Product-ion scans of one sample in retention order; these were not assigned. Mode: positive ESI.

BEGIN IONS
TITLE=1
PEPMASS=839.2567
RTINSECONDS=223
181.0499 100
151.0364 75
313.0898 68
527.1678 56
185.0808 53
343.1057 45
215.7581 44
253.1273 44
327.7339 41
498.3221 40
187.8266 40
232.0685 39
700.2283 39
668.4951 38
132.0462 36
314.1002 36
293.0944 36
254.0909 35
275.0853 35
335.1256 35
473.1496 33
371.2009 33
END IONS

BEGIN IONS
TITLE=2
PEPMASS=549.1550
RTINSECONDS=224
549.1543 100
365.1293 13
349.1706 9
215.1158 9
380.1706 9
137.0724 8
385.2362 8
547.2161 7
547.2906 7
547.6445 7
207.1428 7
413.1764 7
545.9923 7
172.9903 7
473.2369 7
547.1742 7
182.0563 7
262.1138 6
293.0710 6
345.2246 6
220.0391 6
546.3086 6
END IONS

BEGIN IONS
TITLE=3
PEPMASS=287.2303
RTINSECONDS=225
184.1690 100
285.2798 50
253.0840 43
80.0880 39
229.8627 38
174.1572 36
276.1067 34
285.1185 33
278.1045 32
267.2103 29
211.1379 29
175.1594 27
221.0322 27
156.9510 26
127.0829 25
232.1042 25
95.0470 22
265.2715 21
285.1487 21
182.0671 20
261.0740 20
197.1235 19
END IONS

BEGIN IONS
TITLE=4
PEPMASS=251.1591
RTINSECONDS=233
251.1624 100
249.1368 21
229.1059 17
195.1055 16
188.9825 15
193.1117 15
105.0701 14
199.1659 14
126.0595 13
234.9419 13
249.1098 13
108.0905 12
209.1010 12
214.0603 12
127.1143 12
211.9832 12
97.0620 11
192.1063 11
199.0704 10
207.0655 9
100.1172 4
END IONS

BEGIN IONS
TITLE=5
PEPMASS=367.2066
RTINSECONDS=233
367.2075 100
365.1346 32
251.1271 30
156.1392 26
183.1474 23
293.1493 15
178.7947 14
184.1462 13
183.0998 13
307.1620 13
167.1221 12
307.1132 12
349.2301 12
175.1067 12
205.1273 12
253.1499 12
325.1775 12
108.0181 12
310.1763 12
157.1431 11
309.1666 11
333.1433 11
END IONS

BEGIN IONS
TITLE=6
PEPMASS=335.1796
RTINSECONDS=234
335.1823 100
286.1814 34
333.1614 29
223.1203 26
285.0915 24
319.1615 23
136.9932 21
210.0605 21
92.0898 20
143.9325 20
319.1971 20
137.0654 19
211.1003 19
243.1269 19
297.7369 19
99.0407 18
318.2981 18
333.2087 18
109.0944 17
138.0716 17
317.1876 17
135.0087 15
END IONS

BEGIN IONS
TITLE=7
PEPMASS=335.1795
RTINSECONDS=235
335.1802 100
221.0796 23
223.0936 19
223.1412 19
333.1969 17
80.1005 16
99.0427 14
185.0170 14
190.0676 14
293.1528 14
122.0341 13
174.2124 13
131.0079 12
316.7023 12
242.1319 12
237.0057 12
181.0802 11
287.1858 11
317.1664 11
280.1796 11
241.1696 10
272.1687 10
END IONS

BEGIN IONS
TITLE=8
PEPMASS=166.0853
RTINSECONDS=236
166.0842 100
138.0538 36
109.0341 24
131.0010 23
111.0762 22
121.0948 19
149.9835 13
END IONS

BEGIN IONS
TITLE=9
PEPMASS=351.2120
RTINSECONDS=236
351.2151 100
349.1877 24
338.2121 10
235.0926 10
236.8893 9
149.0709 8
303.0736 8
105.9799 8
266.9663 8
316.1888 8
348.9847 7
293.1475 7
333.2015 7
307.1412 7
330.3339 7
115.0697 6
247.0155 6
339.1388 6
349.1579 6
237.0762 5
315.1669 5
329.1737 5
END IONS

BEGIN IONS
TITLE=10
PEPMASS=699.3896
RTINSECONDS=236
699.3873 100
697.2525 50
688.8784 36
343.1041 32
345.1729 29
668.2080 24
463.9308 23
335.0606 22
295.1497 22
696.6811 22
199.0648 21
222.0790 21
646.8802 21
181.0465 20
613.1075 20
592.8160 20
216.8064 20
209.0493 19
697.3521 19
119.0426 18
325.1094 18
410.1114 18
END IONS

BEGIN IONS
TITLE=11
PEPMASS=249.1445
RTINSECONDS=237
249.1470 100
211.0629 47
218.0832 44
236.1120 43
189.1003 41
129.0493 39
171.1134 36
181.0562 36
149.1439 36
206.1216 32
135.0553 31
151.1119 31
233.1669 31
122.8843 30
215.0634 30
230.1195 30
111.0804 28
247.1377 25
231.1290 25
153.0190 18
180.7885 13
127.0426 5
END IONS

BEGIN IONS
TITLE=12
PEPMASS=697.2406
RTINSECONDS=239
415.2753 100
381.3013 87
587.8407 86
474.1039 84
190.0267 82
640.8710 81
691.7345 81
301.1091 79
674.2110 79
256.0497 77
424.1807 74
477.1685 74
117.0683 73
514.2437 73
137.0540 71
174.9753 71
350.2169 68
623.3969 68
278.1879 66
514.5101 66
275.0464 65
559.1021 65
END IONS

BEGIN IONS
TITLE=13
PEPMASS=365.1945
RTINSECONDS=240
365.1914 100
363.1753 26
363.1433 25
153.0609 22
266.1478 22
349.2082 21
95.0471 20
163.0740 19
154.8785 18
286.8421 18
224.0312 17
309.1120 17
353.0497 17
251.1180 17
267.0902 17
186.1153 16
206.0902 16
350.0269 16
128.9951 15
264.1384 14
298.7823 14
316.3095 13
END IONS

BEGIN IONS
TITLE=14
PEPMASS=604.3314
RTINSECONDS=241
550.4244 100
498.2875 70
597.2052 64
496.4987 60
499.6525 57
253.1279 56
349.1745 56
133.0823 54
549.2017 54
229.0940 51
323.1745 51
415.1938 51
601.8342 50
446.1340 49
602.3550 49
228.0679 48
489.2388 48
554.8319 48
325.1024 47
446.2223 47
269.0878 46
548.2226 44
END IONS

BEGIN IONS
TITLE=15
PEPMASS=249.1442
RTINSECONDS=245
249.1449 100
131.0991 12
247.0658 11
230.0380 10
143.0862 10
209.2625 10
247.1336 10
130.0007 8
232.1317 8
189.0949 7
111.8453 7
186.0474 7
209.9973 7
227.7825 6
END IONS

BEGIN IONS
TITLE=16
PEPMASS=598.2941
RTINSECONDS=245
598.2953 100
184.0717 34
307.1657 20
283.1683 20
410.2007 19
569.3139 17
280.1800 14
568.2222 14
574.0585 14
140.1399 14
130.0666 13
134.0670 13
145.0644 13
154.0549 13
109.0530 13
520.6367 13
506.5369 13
255.1684 13
296.1153 13
488.5441 13
428.2200 12
344.1942 12
END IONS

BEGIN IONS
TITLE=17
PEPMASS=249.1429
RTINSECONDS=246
113.9687 100
173.2263 96
153.0437 94
133.0687 92
122.0365 90
120.0133 85
135.0367 83
227.9636 79
231.1443 75
146.0658 71
215.1424 71
193.1176 67
247.1348 67
167.0426 63
144.0904 60
130.1165 44
END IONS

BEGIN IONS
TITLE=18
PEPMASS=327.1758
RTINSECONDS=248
327.1785 100
325.1988 41
285.2757 35
203.1091 28
286.2923 27
249.1533 27
264.1055 26
151.0872 25
177.0556 25
257.3087 25
290.1308 24
291.1891 24
237.0729 24
219.0804 23
165.0877 23
257.2736 22
153.0901 22
325.2311 22
285.1182 21
123.1026 21
268.2913 21
195.1053 20
END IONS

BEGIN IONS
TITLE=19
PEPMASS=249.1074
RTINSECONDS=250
249.1095 100
215.1012 20
158.9974 20
165.0547 19
107.0522 17
230.1133 17
97.0640 16
240.0520 16
134.0460 16
231.1440 15
247.1281 15
123.0122 15
239.1185 15
212.1137 14
195.1194 13
205.1254 12
194.0006 11
247.0925 11
111.0405 11
177.0055 11
246.2278 11
236.0965 10
END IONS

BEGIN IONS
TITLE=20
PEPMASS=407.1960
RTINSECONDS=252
147.1621 100
395.1989 85
400.9131 85
151.8883 79
159.0726 76
324.1518 76
364.9429 74
97.0620 71
223.1381 71
236.2219 71
392.2172 71
360.0998 69
321.0988 68
404.4838 68
405.2193 68
232.0162 63
138.0949 60
389.1914 60
127.0761 59
316.3233 59
295.0607 54
109.1048 53
END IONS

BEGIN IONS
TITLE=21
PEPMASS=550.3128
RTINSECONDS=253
550.3107 100
265.1487 62
548.4141 57
533.2785 49
484.2597 45
493.6559 42
121.1016 41
260.0623 40
528.9667 40
107.9087 39
235.8156 39
129.0562 39
412.8897 38
201.1373 37
251.1528 37
526.9957 37
146.0898 36
395.1797 36
161.0647 35
291.1222 34
547.5522 34
133.0962 33
END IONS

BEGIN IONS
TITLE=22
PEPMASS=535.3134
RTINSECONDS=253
533.2979 100
433.2594 95
337.1080 93
243.1490 85
528.5594 77
463.1944 74
513.3008 74
404.6686 73
533.6003 73
520.2960 71
521.2906 71
323.8550 68
151.0768 67
279.1614 66
322.1594 66
309.1821 62
398.1567 60
406.1594 60
455.1295 60
523.6245 60
526.9088 60
335.1720 58
END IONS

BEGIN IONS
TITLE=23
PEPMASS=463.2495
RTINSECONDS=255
463.2476 100
461.2150 42
225.1142 37
250.1384 34
280.9703 34
195.1366 30
445.8322 30
80.9902 30
271.0966 30
283.1513 30
181.1261 29
409.2704 29
380.2181 27
448.2772 27
163.0818 27
261.1068 26
346.2098 26
121.0995 25
263.1530 25
288.0370 25
353.1376 25
438.6748 25
END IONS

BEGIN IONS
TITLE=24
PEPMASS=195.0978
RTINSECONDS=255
195.1009 100
193.0760 22
166.8162 14
193.1092 12
END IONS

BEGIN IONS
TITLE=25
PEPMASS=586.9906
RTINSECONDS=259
585.0110 100
585.3500 94
318.2168 69
301.8485 66
213.7956 60
505.2366 59
398.3313 58
265.1648 56
324.1809 56
430.1989 55
548.3486 55
579.9914 54
375.1890 53
584.6707 52
245.1424 51
382.1566 51
134.0899 50
216.1213 50
500.1511 50
541.0418 49
531.1936 48
276.1532 47
END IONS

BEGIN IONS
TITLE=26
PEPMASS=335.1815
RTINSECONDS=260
335.1801 100
305.1248 37
333.2051 37
327.2014 18
277.1395 18
189.1248 17
193.0952 17
272.0702 16
223.1322 15
125.0159 15
255.1648 15
200.0827 14
311.0463 14
137.0584 13
195.0972 13
153.0656 13
77.9982 12
200.9451 12
197.0537 12
275.1616 12
309.1116 12
236.0965 11
END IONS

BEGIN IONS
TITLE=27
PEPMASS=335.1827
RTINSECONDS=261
335.1823 100
333.2044 41
277.1711 34
292.8766 23
181.2193 22
275.1185 20
333.1653 18
150.0883 17
240.0827 17
273.1906 17
260.1292 16
277.1460 15
276.1263 15
220.9847 14
273.0854 14
243.2076 14
237.0975 13
284.1042 13
333.1426 13
266.9564 13
303.1150 10
135.0780 10
END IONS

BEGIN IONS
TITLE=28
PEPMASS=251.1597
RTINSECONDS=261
251.1630 100
135.1150 28
122.9791 24
189.1740 23
133.1028 23
179.1088 23
193.0342 23
233.1605 23
234.9326 20
249.0937 20
193.2085 17
249.1565 15
231.0984 15
232.0707 7
END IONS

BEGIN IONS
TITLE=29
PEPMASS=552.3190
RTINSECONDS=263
486.1090 100
208.1035 98
415.1164 98
167.0757 96
550.7789 96
227.1729 95
309.1711 89
225.1465 87
373.2072 87
499.3140 87
533.3282 85
229.1239 82
337.1002 82
362.0135 82
191.1419 80
257.1525 80
308.0452 80
326.1257 80
550.3168 80
552.3214 80
325.1990 78
333.1178 78
END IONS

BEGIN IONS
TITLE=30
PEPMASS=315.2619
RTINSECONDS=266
212.2014 100
315.2656 32
220.0867 20
149.0589 20
293.0714 19
197.1531 18
105.0295 17
213.2075 17
156.1246 17
282.1591 16
151.0411 15
297.1711 15
299.1335 15
255.1429 14
161.9146 13
205.1265 12
94.9598 12
177.9577 11
303.1330 11
198.1872 10
214.0170 6
END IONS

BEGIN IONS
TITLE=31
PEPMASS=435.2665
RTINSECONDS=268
435.2725 100
433.2598 49
384.1080 24
415.1651 22
381.2036 21
277.1773 20
339.0398 20
337.8022 19
153.0877 19
231.0985 18
280.8829 18
433.2001 18
245.1234 18
415.2462 18
300.1424 18
291.0980 17
371.1860 17
155.0989 16
325.1416 16
173.0924 16
205.8643 15
392.2369 15
END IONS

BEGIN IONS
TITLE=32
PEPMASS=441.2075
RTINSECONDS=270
441.2119 100
261.1120 39
400.1170 29
233.0918 25
135.0759 25
125.0946 24
156.0971 24
223.0135 22
246.0938 22
234.1010 22
199.1100 21
388.1800 20
233.1761 20
423.2589 20
282.1456 18
289.0712 18
394.1042 18
439.2302 17
292.0500 17
205.8760 16
438.8077 16
229.1484 15
END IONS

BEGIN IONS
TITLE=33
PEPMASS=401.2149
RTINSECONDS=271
401.2197 100
209.1187 42
148.1273 38
207.0687 32
227.1193 31
238.1780 31
384.1906 31
392.1351 31
160.9890 30
399.2366 30
243.1243 28
139.0042 27
179.0000 27
329.1525 27
385.2330 27
399.1940 27
289.0984 27
383.2614 27
217.0354 26
399.1384 25
169.0913 25
209.0554 25
END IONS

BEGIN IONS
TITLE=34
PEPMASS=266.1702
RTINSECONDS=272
163.0741 100
151.1512 98
233.0972 84
121.0644 74
140.0480 74
192.1094 73
193.1204 69
180.9438 63
189.1279 60
205.0801 60
109.0987 58
233.1185 56
187.1078 55
190.1694 53
222.9958 48
266.1702 48
249.0597 45
231.8287 40
126.0754 21
264.1191 21
END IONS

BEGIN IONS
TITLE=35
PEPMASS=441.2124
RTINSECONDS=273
441.2086 100
261.1093 29
439.2179 8
189.0509 8
215.0603 8
262.1058 8
239.1246 7
385.1893 7
396.2085 7
180.0825 7
325.1919 7
142.1045 7
373.0751 7
145.1049 7
310.7900 7
345.2357 6
384.7949 6
380.8889 6
385.2635 6
439.2742 6
210.0404 6
271.2238 6
END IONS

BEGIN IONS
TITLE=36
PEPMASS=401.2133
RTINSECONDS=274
401.2187 100
383.2047 48
284.1815 37
229.0915 36
111.0111 34
307.1760 34
362.9647 32
305.1492 32
217.0526 31
217.0262 30
136.0769 30
273.0951 30
369.2177 30
227.1249 29
258.0981 28
387.2350 28
307.1446 28
225.0778 27
141.0081 26
195.0805 26
246.1341 26
273.0132 26
END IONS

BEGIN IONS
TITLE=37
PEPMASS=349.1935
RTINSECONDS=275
349.1980 100
151.1020 19
241.1077 18
333.2050 18
194.9082 18
129.0695 17
318.3229 16
257.1174 16
111.0971 15
293.1698 15
151.9374 15
119.0838 15
269.1659 13
303.1533 13
197.0034 12
211.1321 12
145.0858 12
175.1541 12
178.0795 12
189.0837 11
347.1429 11
347.1717 11
END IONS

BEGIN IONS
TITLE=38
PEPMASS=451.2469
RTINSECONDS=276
449.2448 100
196.0882 34
135.0781 33
333.1634 32
181.0454 30
195.0917 30
418.1188 30
435.2565 29
393.2220 28
105.0844 27
97.1032 25
215.0166 25
280.1263 25
284.2085 25
348.0893 25
267.9853 24
207.1400 24
239.1155 24
433.2458 24
298.1837 23
287.0509 22
178.9998 22
END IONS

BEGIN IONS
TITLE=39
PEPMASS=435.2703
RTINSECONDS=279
435.2711 100
433.2544 54
321.1100 33
433.2122 32
191.0762 24
406.2517 24
208.0723 22
300.1118 22
365.1527 22
277.0703 21
281.1236 20
341.1325 19
267.1619 18
353.2293 18
370.6653 18
383.2276 18
235.1040 18
251.1245 18
402.2420 18
319.1550 18
415.2794 18
418.2781 17
END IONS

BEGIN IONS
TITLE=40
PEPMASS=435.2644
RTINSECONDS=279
435.2696 100
433.2574 28
433.2208 16
320.1830 13
271.1518 13
354.6743 12
402.1975 12
419.2414 12
337.1990 12
221.2010 12
323.1959 11
383.0713 11
405.9062 11
262.1557 10
291.1932 10
343.1938 10
170.0916 10
249.1724 10
432.2735 10
166.8752 10
181.1230 10
378.2328 10
END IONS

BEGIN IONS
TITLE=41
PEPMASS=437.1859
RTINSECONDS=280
435.2699 100
394.0999 31
429.0765 28
434.2401 27
149.1365 26
424.6969 26
251.1651 25
381.9774 25
390.2356 25
420.2734 25
424.5042 25
280.1630 24
292.2062 24
353.2363 23
417.2768 23
245.1453 22
207.0999 22
259.1801 22
327.1870 22
338.6662 22
133.0823 21
321.1988 20
END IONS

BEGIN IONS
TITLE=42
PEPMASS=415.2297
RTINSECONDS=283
415.2337 100
126.0976 17
167.0733 17
108.0865 16
243.1737 16
192.0733 16
193.0483 15
227.1316 15
320.6712 14
189.1085 14
163.1629 14
177.0586 14
184.0735 13
223.1435 13
350.1497 13
191.0678 13
110.1030 12
335.1701 12
181.0535 11
209.1386 11
263.1259 11
289.2166 10
END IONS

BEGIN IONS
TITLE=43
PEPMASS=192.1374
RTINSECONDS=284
192.1375 100
161.0672 34
190.1225 33
154.9255 32
130.9600 31
105.0721 27
119.0469 26
133.0738 25
91.0538 24
167.9776 23
182.0752 20
92.0001 14
END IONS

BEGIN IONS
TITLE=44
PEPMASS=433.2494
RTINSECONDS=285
415.2332 100
433.2504 90
245.1353 83
227.1257 37
194.1754 28
185.1010 28
249.1160 28
267.1096 28
125.0917 27
197.1264 27
382.1915 26
249.1442 26
411.2087 26
115.9575 25
151.0727 25
261.1064 24
377.2234 24
431.2222 23
397.2247 23
416.2002 23
431.2976 22
351.2108 22
END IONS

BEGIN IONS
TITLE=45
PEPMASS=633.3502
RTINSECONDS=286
625.6397 100
480.8010 86
361.2000 78
633.3522 77
139.0369 74
525.0187 73
578.1520 70
242.8820 67
498.1099 66
533.2964 66
483.2918 63
337.0931 62
408.2355 62
631.4680 62
285.1052 60
471.1698 60
537.1921 60
566.3680 60
584.6597 60
630.3681 60
376.2112 59
249.1474 58
END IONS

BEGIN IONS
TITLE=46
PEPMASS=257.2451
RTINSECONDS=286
236.1068 100
257.2426 73
227.0621 37
96.9111 36
237.1499 36
154.1239 32
225.2303 32
239.1340 32
205.0314 28
215.0283 28
238.1593 28
241.1450 28
245.0613 24
116.1055 23
222.1375 23
203.1236 22
177.1248 22
216.0364 22
237.1775 22
238.0948 17
228.1250 13
157.9026 11
END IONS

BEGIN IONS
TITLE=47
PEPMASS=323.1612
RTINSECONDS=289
117.0682 100
150.1371 97
143.0504 92
308.1989 92
321.1987 92
209.1385 87
267.1159 87
265.2487 82
311.0848 82
243.0680 67
231.0693 65
305.1986 65
239.0569 63
285.2730 62
321.1676 62
207.1743 57
267.2656 53
283.0519 52
285.1184 47
321.2379 45
165.1595 42
250.0905 38
END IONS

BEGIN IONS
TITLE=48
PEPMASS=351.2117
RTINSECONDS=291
351.2105 100
345.9832 25
349.1789 25
346.4017 24
133.1075 24
125.0582 23
298.1630 22
332.2177 22
349.2235 22
144.0567 20
253.1468 19
329.1159 19
334.2086 19
249.0279 18
293.1289 18
331.1918 17
233.9880 17
259.0968 17
332.0903 17
157.0508 16
307.1377 15
307.1866 15
END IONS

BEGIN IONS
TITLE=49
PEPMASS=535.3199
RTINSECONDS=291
535.3197 100
533.3019 70
261.1094 63
533.2889 59
391.2010 56
335.1407 49
517.3051 45
327.1582 42
353.1540 41
177.0585 40
305.1666 40
327.0898 40
200.0940 39
309.1740 39
501.3398 39
338.0950 36
188.8157 36
193.1616 36
275.0890 36
197.0397 34
403.2679 34
416.2487 34
END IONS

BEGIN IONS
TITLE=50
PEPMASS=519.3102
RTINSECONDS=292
519.3044 100
291.1117 26
498.4828 26
343.9463 24
107.0872 23
247.1156 23
341.1283 23
373.1828 22
119.0817 22
445.2178 22
461.1741 22
337.1003 20
254.2056 19
394.2302 19
165.0879 18
365.1331 18
251.1273 18
311.1516 18
109.0986 18
517.2428 17
213.1150 17
477.4070 17
END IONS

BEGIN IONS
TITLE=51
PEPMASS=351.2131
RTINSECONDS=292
351.2147 100
349.1905 67
315.1669 28
278.1179 28
334.1177 28
251.1620 27
210.1154 26
252.1534 25
135.1151 22
253.1326 22
309.0522 22
323.0957 21
123.0388 19
248.1054 18
184.9440 18
172.8647 13
END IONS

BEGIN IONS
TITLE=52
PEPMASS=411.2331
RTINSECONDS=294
411.2321 100
301.1883 44
373.2176 40
394.2660 38
409.2395 38
360.2512 36
189.7879 35
205.1626 34
355.1656 34
377.2234 34
193.8206 33
312.1356 32
165.0906 32
276.0837 32
237.1468 31
240.1570 31
404.2440 31
271.7061 29
313.1703 29
177.0953 28
393.2273 28
367.1137 27
END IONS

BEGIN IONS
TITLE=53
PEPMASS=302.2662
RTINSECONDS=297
266.2472 100
236.2341 42
106.0690 25
167.0399 19
266.3036 18
284.2524 18
130.1437 16
249.2266 16
261.1033 15
129.0697 15
225.1647 15
226.2153 14
234.2197 13
264.2288 13
183.1674 13
248.2404 13
254.2502 12
167.9338 12
137.1006 11
108.9989 11
228.1883 11
282.3195 11
END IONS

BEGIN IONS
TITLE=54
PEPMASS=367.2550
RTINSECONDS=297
367.2557 100
365.1367 30
356.1830 16
173.0900 15
227.2242 15
235.1161 14
361.3932 14
233.0667 14
309.1155 13
299.9463 13
302.1599 13
333.1110 13
364.9624 13
109.8484 13
160.1163 13
185.0253 13
325.0703 13
177.0851 12
363.8416 12
109.0633 12
279.1647 12
230.1286 11
END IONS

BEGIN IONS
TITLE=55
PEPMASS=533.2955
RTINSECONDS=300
163.1122 100
169.1198 93
531.2628 92
111.0092 87
193.1093 87
251.1214 85
166.0255 83
302.1670 80
125.0940 78
266.1122 77
374.1953 77
479.7286 77
94.0408 75
268.1779 75
368.1980 75
485.2985 75
517.3132 73
153.0536 72
305.1393 68
499.3328 68
277.0870 67
371.2443 67
END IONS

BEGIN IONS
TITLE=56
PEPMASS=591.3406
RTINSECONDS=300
369.2604 100
558.6648 80
548.2839 79
405.2054 77
304.8022 74
396.1974 70
349.2133 69
436.8339 69
589.3282 69
390.2221 67
475.2390 66
573.9680 66
199.1438 64
175.0833 61
580.7015 61
214.0898 60
383.2043 59
519.7197 59
574.3257 59
133.0549 57
503.2409 57
532.2956 57
END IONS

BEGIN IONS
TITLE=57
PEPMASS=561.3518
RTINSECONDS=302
558.5651 100
505.2782 83
277.1858 80
337.2977 77
399.2134 77
366.1189 73
207.1085 68
468.1761 68
504.3391 65
554.3021 65
559.3568 65
433.2258 64
489.1815 64
82.0809 62
224.0668 62
349.2191 62
419.2510 62
427.1122 62
461.2469 62
523.3188 62
355.2442 61
433.1595 61
END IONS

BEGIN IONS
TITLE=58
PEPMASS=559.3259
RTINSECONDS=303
233.0788 100
219.1161 80
557.3248 76
457.2250 63
226.7713 61
287.1792 57
557.2813 57
274.2744 56
345.1473 56
301.1366 55
361.2304 54
415.2507 54
507.2804 54
557.8225 54
348.0078 52
474.3637 52
384.2255 51
421.2487 51
523.3419 51
543.4008 51
552.7291 51
229.1272 50
END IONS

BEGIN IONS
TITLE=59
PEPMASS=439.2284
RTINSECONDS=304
439.2264 100
437.2436 82
169.0886 44
117.0640 34
225.0273 34
299.1298 34
206.0387 30
375.0039 29
416.0014 29
346.7057 29
393.2076 29
437.1996 29
192.1451 28
335.2686 27
415.2507 27
324.1701 26
367.2320 26
437.1123 26
135.0759 25
138.0156 25
125.0227 24
436.2804 23
END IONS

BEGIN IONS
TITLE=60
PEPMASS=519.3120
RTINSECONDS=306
516.2789 100
499.2869 89
517.3121 87
367.7777 67
498.9797 67
218.0980 65
333.1655 65
503.3388 65
397.1168 62
316.3732 61
442.0825 60
452.2593 60
115.0720 58
327.1585 58
503.7006 58
363.2647 54
498.8122 54
227.9207 53
291.1018 53
175.1464 52
424.2175 52
440.3092 52
END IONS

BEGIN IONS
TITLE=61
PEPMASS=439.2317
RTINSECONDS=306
439.2293 100
437.2535 65
421.2285 45
436.2853 38
433.1433 31
437.2816 29
306.8590 29
430.7152 28
363.2382 27
392.1704 27
420.6504 27
423.2383 24
417.1389 24
437.4245 24
125.0962 23
148.0424 23
151.1095 22
227.1162 22
379.1627 22
393.1841 22
382.6822 22
423.3284 22
END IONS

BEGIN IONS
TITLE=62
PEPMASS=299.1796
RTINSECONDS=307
240.2274 100
299.1815 84
261.2160 23
241.2338 21
183.1729 20
257.2448 16
275.2578 16
192.9351 16
215.1833 16
164.9220 15
239.2113 14
242.9878 12
107.0812 12
261.1484 6
240.9073 5
END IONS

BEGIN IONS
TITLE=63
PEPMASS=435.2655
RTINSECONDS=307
435.2714 100
433.2531 70
133.0867 31
420.2385 27
417.2820 24
182.0782 24
227.1313 24
389.1573 23
245.0647 23
379.6786 23
332.1602 22
433.1436 21
317.2166 21
426.8784 21
333.2076 20
215.1424 20
339.1100 20
432.3031 20
253.1408 19
335.2142 18
226.8914 18
327.2271 18
END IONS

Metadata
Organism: Homo sapiens
Mass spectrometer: maXis
Preparation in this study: Moist swabs (50% ethanol), extracted in ethanol-water (1:1); reverse-phase C18 LC, ESI positive, Bruker maXis Impact MS/MS.
Study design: Skin swabs from many body sites of two healthy volunteers were analysed by LC-MS/MS to map the molecular composition of the skin surface in 3D. Beauty products used by the subjects and blanks are also included.
Sample: extract: ethanol-water (1:1); clinical group: healthy; method: electrospray ionization (positive), C18 reverse phase, maXis Impact; material: skin swab
Dataset: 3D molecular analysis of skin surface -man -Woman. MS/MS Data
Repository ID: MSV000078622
